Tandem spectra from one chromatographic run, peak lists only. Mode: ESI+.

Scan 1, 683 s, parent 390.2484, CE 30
51.1029 : 16
100.9781 : 16
101.3653 : 16
116.5524 : 16
136.2202 : 15
149.0232 : 100
167.0334 : 18
339.6070 : 17

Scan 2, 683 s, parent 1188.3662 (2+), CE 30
184.0730 : 100
211.8151 : 4
231.4144 : 5
403.8952 : 5
502.3292 : 12
601.5162 : 4
623.5017 : 15
624.5030 : 9
747.5016 : 10
748.5009 : 8
784.5845 : 9
785.5891 : 9
806.5641 : 24
807.5701 : 10
852.3359 : 4
910.9008 : 5
1188.3738 : 5

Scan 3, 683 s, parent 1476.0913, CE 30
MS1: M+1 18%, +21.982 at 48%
184.0734 : 100
185.0770 : 19
265.2307 : 5
269.0450 : 6
506.7477 : 7
598.4045 : 7
785.6023 : 8

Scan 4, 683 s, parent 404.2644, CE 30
120.9530 : 100
169.9989 : 80

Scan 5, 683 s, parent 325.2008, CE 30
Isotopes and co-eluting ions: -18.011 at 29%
53.2479 : 89
56.5587 : 100
66.9414 : 81
169.0884 : 97
174.5363 : 78
310.5957 : 96

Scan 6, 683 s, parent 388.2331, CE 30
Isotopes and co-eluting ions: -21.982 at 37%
60.4936 : 100
164.3515 : 93

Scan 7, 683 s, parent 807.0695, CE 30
86.0963 : 26
95.0855 : 4
109.1005 : 2
146.9816 : 100
184.0733 : 6
465.2374 : 3
601.5183 : 22
602.5220 : 8
623.5007 : 67
624.5047 : 30
747.4926 : 30
748.4968 : 12

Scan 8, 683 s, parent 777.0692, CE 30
86.0965 : 16
146.9821 : 17
184.0731 : 100
185.0759 : 6
199.7962 : 4
241.1618 : 5
278.1544 : 5
278.7978 : 5
502.3344 : 7
504.2016 : 6
563.5107 : 6
585.4801 : 6
603.5319 : 6
623.5081 : 7
747.5092 : 6

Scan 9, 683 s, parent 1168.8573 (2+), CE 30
184.0730 : 100
502.3363 : 8
504.3488 : 10
585.4880 : 6
623.5075 : 15
624.5073 : 6
747.4883 : 10
748.4968 : 9
768.5518 : 12
784.5817 : 13
806.5698 : 22
807.5564 : 8
892.8047 : 6
1530.0275 : 7
2226.4507 : 7

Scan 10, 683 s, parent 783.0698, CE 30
86.0965 : 4
184.0731 : 100

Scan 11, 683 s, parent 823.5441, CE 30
86.0963 : 4
125.0000 : 3
184.0732 : 100
185.0765 : 8

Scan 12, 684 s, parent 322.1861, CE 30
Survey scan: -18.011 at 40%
54.0028 : 72
57.3526 : 90
84.6805 : 82
95.2376 : 83
104.4139 : 76
117.3028 : 100
152.6006 : 83

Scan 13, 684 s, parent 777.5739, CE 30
86.0964 : 10
146.9823 : 18
184.0732 : 100
185.0772 : 8
353.3049 : 12
380.6682 : 6
504.3477 : 8
623.4939 : 9
637.5125 : 13

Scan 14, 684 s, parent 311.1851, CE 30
63.0725 : 100
127.9453 : 87
226.1886 : 91
237.0376 : 94

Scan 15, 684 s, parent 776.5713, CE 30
86.0961 : 12
145.9113 : 5
146.9817 : 15
184.0733 : 100
499.6103 : 5
504.3465 : 5
603.5406 : 8
623.5010 : 8
768.5612 : 5

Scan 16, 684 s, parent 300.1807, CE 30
75.0167 : 100
144.6357 : 96
154.4140 : 98

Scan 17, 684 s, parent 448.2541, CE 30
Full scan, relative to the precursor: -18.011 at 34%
88.1122 : 100
94.9339 : 84
139.0153 : 67
393.9731 : 73

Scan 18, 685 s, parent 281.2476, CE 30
67.9752 : 98
211.8345 : 95
218.0364 : 100
276.7325 : 95

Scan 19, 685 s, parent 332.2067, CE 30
50.6409 : 70
133.0683 : 87
140.6805 : 68
169.0856 : 100
196.4943 : 69

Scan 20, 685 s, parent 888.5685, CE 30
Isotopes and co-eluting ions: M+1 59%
93.0909 : 24
146.9819 : 83
398.4077 : 20
499.5846 : 20
539.7667 : 21
573.1321 : 24
601.5177 : 35
623.4951 : 100
674.8489 : 21
747.4987 : 68
806.5660 : 67

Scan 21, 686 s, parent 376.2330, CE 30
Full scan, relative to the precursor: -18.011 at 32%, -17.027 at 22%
52.5942 : 82
60.7752 : 94
71.0548 : 96
79.5997 : 89
354.9762 : 100
371.6651 : 89

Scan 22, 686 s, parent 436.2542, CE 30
78.9027 : 59
86.8893 : 57
141.9510 : 55
149.0243 : 100
400.2361 : 65

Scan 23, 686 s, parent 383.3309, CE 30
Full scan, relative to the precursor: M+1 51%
60.5442 : 20
70.5464 : 14
73.2385 : 18
149.5522 : 17
162.6455 : 15
383.3306 : 100

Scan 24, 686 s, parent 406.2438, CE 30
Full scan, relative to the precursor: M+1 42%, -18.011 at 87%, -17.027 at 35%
51.5754 : 100
52.4714 : 79
63.3498 : 92
96.4150 : 97
107.7020 : 90
255.2598 : 84

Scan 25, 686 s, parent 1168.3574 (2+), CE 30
184.0733 : 100
189.0182 : 8
504.3537 : 10
623.4908 : 11
747.4968 : 8
784.5884 : 9
806.5735 : 24
1100.9523 : 8
1150.2960 : 8

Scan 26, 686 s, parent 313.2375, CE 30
66.9654 : 92
104.8354 : 100

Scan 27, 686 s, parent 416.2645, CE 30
88.1123 : 91
203.7901 : 74
205.8309 : 74
267.2269 : 72
324.1126 : 76
326.1338 : 100

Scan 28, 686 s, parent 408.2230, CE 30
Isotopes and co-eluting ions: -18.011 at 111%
52.5276 : 88
68.6588 : 73
75.4325 : 74
78.1678 : 79
88.5813 : 82
92.6837 : 89
133.6380 : 100

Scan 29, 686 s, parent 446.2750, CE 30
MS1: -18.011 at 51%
64.0863 : 55
88.1118 : 100
102.1281 : 63
107.8750 : 50

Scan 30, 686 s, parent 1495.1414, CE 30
155.9101 : 3
184.0732 : 100
185.0766 : 13
623.5025 : 5
747.5829 : 5
806.5701 : 7
945.2007 : 4
1271.8512 : 4

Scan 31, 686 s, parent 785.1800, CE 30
86.0963 : 3
184.0733 : 100
185.0766 : 4

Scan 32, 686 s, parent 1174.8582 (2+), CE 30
184.0733 : 100
368.2746 : 22
558.2325 : 27
1322.0032 : 23

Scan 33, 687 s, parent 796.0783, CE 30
86.0963 : 3
184.0733 : 100

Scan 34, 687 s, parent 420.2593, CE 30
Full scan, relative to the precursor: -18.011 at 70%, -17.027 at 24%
56.0076 : 93
67.0164 : 100
89.1145 : 99
182.1330 : 85
315.1125 : 86

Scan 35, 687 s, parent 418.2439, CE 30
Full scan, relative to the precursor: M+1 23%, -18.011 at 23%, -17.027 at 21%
50.4847 : 100
78.6738 : 83
90.7100 : 72
239.0361 : 83

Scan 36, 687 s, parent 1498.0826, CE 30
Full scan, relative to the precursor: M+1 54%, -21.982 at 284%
170.8091 : 13
184.0732 : 100
361.3468 : 12
623.5032 : 18
720.1061 : 13
993.1051 : 13
1103.0054 : 13

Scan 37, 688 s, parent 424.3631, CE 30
157.3164 : 89
162.6785 : 100
280.3076 : 94
293.9072 : 92

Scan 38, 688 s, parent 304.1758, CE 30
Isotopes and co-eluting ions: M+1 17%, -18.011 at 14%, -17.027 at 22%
74.0160 : 84
78.9167 : 100
97.0168 : 79
268.8348 : 77

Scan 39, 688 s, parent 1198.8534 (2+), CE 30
184.0731 : 16
338.1330 : 14
339.2861 : 16
468.1631 : 15
601.5192 : 20
623.5013 : 80
624.5057 : 29
747.4897 : 51
748.4979 : 29
806.5653 : 100
807.5728 : 44
1431.4172 : 16
1454.4325 : 17
1686.1068 : 16

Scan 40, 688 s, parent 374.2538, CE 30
88.1113 : 100
248.9413 : 78
269.1946 : 83
325.3636 : 91

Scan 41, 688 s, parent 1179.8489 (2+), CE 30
173.9708 : 23
184.0727 : 31
349.8667 : 28
623.5043 : 79
747.4951 : 72
748.5069 : 32
768.5564 : 76
806.5677 : 100
807.5763 : 42
1054.4150 : 30
2268.7458 : 32

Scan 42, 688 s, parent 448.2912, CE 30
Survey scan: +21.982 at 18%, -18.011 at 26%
88.1119 : 100
103.1122 : 36
153.0889 : 38
255.2790 : 38

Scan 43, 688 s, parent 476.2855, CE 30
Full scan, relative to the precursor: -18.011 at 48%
88.1118 : 94
118.0996 : 85
251.1214 : 92
296.1211 : 100

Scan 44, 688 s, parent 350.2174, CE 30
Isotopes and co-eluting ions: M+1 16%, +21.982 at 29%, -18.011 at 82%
73.9395 : 81
81.9739 : 75
131.0463 : 84
156.0811 : 100
278.1004 : 90
308.2803 : 92
345.3392 : 91

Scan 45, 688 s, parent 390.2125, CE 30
54.0854 : 10
71.0853 : 12
88.1126 : 12
135.9028 : 10
149.0230 : 100
167.0352 : 10
181.0874 : 11
313.3671 : 10

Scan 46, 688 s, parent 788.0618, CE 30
86.0964 : 4
124.9998 : 2
184.0732 : 100
185.0767 : 38
186.0778 : 27
187.0813 : 4

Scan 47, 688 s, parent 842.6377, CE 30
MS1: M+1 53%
184.0732 : 100
659.5024 : 2
784.5842 : 8

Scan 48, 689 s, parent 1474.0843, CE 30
184.0732 : 100
784.5791 : 12

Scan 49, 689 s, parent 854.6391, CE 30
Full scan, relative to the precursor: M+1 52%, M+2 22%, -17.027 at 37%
106.8831 : 6
184.0731 : 100
244.0282 : 6
299.7481 : 7
338.4000 : 6
438.7722 : 6
763.4536 : 6
796.5825 : 9

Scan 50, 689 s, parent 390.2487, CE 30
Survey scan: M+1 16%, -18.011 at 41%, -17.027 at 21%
65.4278 : 8
71.0856 : 13
90.6652 : 10
149.0233 : 100
153.3933 : 11
162.4336 : 10
167.0342 : 10

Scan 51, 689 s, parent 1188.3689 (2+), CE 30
184.0737 : 100
623.5114 : 22
624.4981 : 19
698.0358 : 16

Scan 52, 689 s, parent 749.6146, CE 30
86.0964 : 3
184.0732 : 100
185.0766 : 31
186.0776 : 17

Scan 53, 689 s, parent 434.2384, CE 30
88.1121 : 100
95.0846 : 79
190.4834 : 74
241.8811 : 78

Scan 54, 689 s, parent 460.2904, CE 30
56.9015 : 65
76.0048 : 66
150.0754 : 56
159.0660 : 100
192.8410 : 58
199.9079 : 70
260.7654 : 59
383.3164 : 70

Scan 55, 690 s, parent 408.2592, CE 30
84.0826 : 95
162.0724 : 100
162.9122 : 85
167.1800 : 93
173.2044 : 93
198.1357 : 96

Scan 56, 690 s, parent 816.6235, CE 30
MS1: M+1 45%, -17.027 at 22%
184.0732 : 100
758.5725 : 7

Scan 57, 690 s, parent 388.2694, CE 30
70.9709 : 26
88.1122 : 100
115.8810 : 30
316.2996 : 34
320.3289 : 32

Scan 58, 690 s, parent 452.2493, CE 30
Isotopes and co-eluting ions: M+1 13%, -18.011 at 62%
57.8203 : 57
74.2849 : 48
84.9664 : 55
89.0597 : 100
152.7840 : 49
164.7608 : 56
181.7380 : 51

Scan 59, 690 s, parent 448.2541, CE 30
80.0673 : 34
88.1121 : 100
188.9624 : 39
264.1239 : 37
291.3406 : 38
291.7603 : 34

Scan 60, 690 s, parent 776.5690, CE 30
146.9819 : 26
184.0733 : 100
271.3288 : 28
376.0561 : 19
548.6835 : 21
603.5505 : 23

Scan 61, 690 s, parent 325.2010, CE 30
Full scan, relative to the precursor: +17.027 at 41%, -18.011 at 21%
51.6343 : 62
77.7775 : 56
78.0399 : 56
104.4472 : 58
123.0809 : 100
239.6791 : 58
318.4909 : 64

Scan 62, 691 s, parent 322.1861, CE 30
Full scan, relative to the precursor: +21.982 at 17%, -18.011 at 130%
52.4754 : 83
52.7695 : 87
56.2355 : 94
61.6852 : 89
62.3125 : 92
70.2813 : 98
72.9922 : 97
99.6046 : 82
104.3924 : 88
182.0165 : 92
185.5648 : 100

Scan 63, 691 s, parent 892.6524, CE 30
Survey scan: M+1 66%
184.0729 : 100
294.8850 : 20
657.1865 : 21
848.7054 : 21

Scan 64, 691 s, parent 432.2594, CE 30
51.4472 : 46
88.1121 : 100
96.0165 : 48
143.3311 : 44
426.8190 : 47

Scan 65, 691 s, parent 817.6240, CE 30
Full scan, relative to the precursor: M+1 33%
86.0963 : 6
105.9259 : 2
146.9819 : 9
184.0731 : 100
185.0771 : 9
570.7426 : 3
635.5022 : 9
759.5771 : 4

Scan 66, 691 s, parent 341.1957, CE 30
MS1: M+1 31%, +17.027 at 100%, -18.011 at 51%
65.2789 : 74
73.9892 : 87
78.8515 : 85
109.1634 : 100
138.7909 : 79
280.1755 : 87

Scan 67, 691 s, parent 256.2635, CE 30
51.8963 : 20
113.0207 : 21
184.2973 : 19
256.2635 : 100

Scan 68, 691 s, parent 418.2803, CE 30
72.9228 : 72
87.1429 : 71
97.0651 : 70
111.0392 : 70
134.6310 : 100
179.5103 : 76

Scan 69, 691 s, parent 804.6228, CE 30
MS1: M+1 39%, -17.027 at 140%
90.9908 : 3
184.0731 : 100
287.5523 : 3
360.5097 : 3
746.5737 : 7

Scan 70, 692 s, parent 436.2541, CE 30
61.0200 : 34
64.9046 : 37
90.0101 : 36
96.0396 : 39
149.0231 : 100

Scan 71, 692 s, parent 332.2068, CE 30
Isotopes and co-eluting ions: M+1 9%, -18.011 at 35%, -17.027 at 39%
52.3110 : 54
74.3818 : 66
77.2573 : 56
116.0046 : 54
151.4155 : 57
169.0861 : 100
215.6831 : 63
228.3111 : 89

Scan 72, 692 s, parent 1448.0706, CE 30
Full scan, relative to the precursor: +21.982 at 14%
152.4401 : 4
184.0732 : 100
758.5710 : 12
1070.3190 : 5

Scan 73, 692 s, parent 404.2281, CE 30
65.0471 : 90
287.0980 : 85
293.2747 : 88
356.1834 : 100

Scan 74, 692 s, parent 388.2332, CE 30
60.1224 : 37
88.1120 : 100
113.8254 : 37
238.4244 : 42
291.0929 : 46

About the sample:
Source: Caenorhabditis elegans
MS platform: Thermo Orbitrap ID-X Tribrid
Medium: NGM plates with OP50, 51 mM NaCl
Material: whole worms (day 1 adults)
Genotype: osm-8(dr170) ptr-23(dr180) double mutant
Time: day 1 adult
Method: positive mode lipidomics, C18
Run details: sample source: C.Elegans tissue
Project: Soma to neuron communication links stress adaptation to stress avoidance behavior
